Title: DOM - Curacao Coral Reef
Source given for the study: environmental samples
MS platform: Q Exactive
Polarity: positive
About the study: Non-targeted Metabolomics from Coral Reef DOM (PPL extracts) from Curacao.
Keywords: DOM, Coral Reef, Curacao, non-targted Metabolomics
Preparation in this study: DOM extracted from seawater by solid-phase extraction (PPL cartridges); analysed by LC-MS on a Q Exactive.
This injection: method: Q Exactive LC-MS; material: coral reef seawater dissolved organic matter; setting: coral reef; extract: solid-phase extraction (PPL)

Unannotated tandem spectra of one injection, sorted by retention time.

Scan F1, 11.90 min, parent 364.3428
161.1176 48
149.1177 35
131.1069 100
115.1113 41
103.0754 84
98.9839 44
95.0858 57
89.0597 40
87.9748 28

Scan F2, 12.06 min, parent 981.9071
700.6324 6
683.6100 2
491.4572 23
474.4315 9
436.3906 4
419.3635 32
418.3799 2
402.3361 9
401.3529 3
385.3091 2
227.2118 22
210.1852 100
81.0701 2

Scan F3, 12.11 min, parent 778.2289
460.8304 4
445.1212 8
429.0887 25
373.0793 8
371.1002 27
359.0288 52
355.0704 100
342.9990 6
303.0221 6
299.0620 83
297.0827 7
285.0100 62
283.0309 7
281.0513 11
268.9784 11
267.0022 4
239.0960 4
225.0610 4
225.0425 31
223.0639 28
167.0556 25
150.1188 4
149.0451 8
91.0575 56
83.0857 4

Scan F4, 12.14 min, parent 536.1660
503.1073 4
415.0367 12
359.0284 9
344.9764 16
299.0617 100
283.0305 6
281.0509 12
239.0950 8
225.0430 5
223.0636 4
221.0844 3
167.0555 31
149.0449 16
91.0574 12

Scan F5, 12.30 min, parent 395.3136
395.3515 100
395.3116 61
395.1826 11
395.1339 2

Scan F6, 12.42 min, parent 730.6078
730.6082 100
709.8605 5
708.0320 4
457.3759 15
449.3347 18
87.0568 4

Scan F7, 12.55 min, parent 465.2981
465.2978 100
374.2648 5
342.2972 5
317.1732 6
283.2873 5
201.2045 29
200.2011 55
140.1426 5
95.0858 9

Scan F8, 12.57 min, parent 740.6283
740.6277 100
513.4391 16
459.3559 22
250.1783 1

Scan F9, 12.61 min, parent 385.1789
385.1786 100
324.3260 25
289.2462 3
289.1141 3
221.9748 2
193.9130 4
133.9506 2
113.0199 2
108.9686 3

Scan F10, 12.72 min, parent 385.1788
385.1787 100
324.3268 20
168.1384 2
161.0071 2
138.1256 2

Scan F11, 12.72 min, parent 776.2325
659.8030 5
429.0888 20
415.0341 6
373.0814 10
371.1015 27
359.0706 8
359.0287 66
355.0701 100
344.9788 5
314.0292 5
299.0618 83
285.0099 65
281.0515 10
268.9792 7
239.0959 7
225.0436 30
223.0634 30
167.0556 25
149.0451 12
91.0575 55

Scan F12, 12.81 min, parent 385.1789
385.1786 100
324.3269 23
323.2399 3
274.0752 2
272.3076 2
106.1006 2

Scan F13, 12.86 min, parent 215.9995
173.9888 56
87.9771 100

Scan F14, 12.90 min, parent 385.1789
385.1784 100
371.8652 3
324.3269 26

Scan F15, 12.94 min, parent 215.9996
173.9887 64
87.9771 100

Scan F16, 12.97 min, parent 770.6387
770.6391 100
711.6033 2
513.4396 16
489.3659 27
346.7475 2
267.1355 2

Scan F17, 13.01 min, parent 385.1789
385.1783 100
324.3259 27
289.8016 3
172.9300 3

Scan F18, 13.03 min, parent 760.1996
551.8699 6
541.8388 7
450.2906 7
373.0813 10
371.1011 26
359.0294 22
355.0700 100
301.0600 10
300.0641 9
299.0619 78
285.0103 67
283.0298 8
281.0506 13
268.9816 6
225.0436 40
223.0640 41
167.0554 18
91.0575 54

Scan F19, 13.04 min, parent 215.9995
173.9887 56
87.9771 100

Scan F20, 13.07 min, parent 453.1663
385.1786 100
371.1631 11

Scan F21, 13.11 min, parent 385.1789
385.1782 100
325.7640 8
324.3260 61
271.1685 8
236.9078 7
90.9767 79
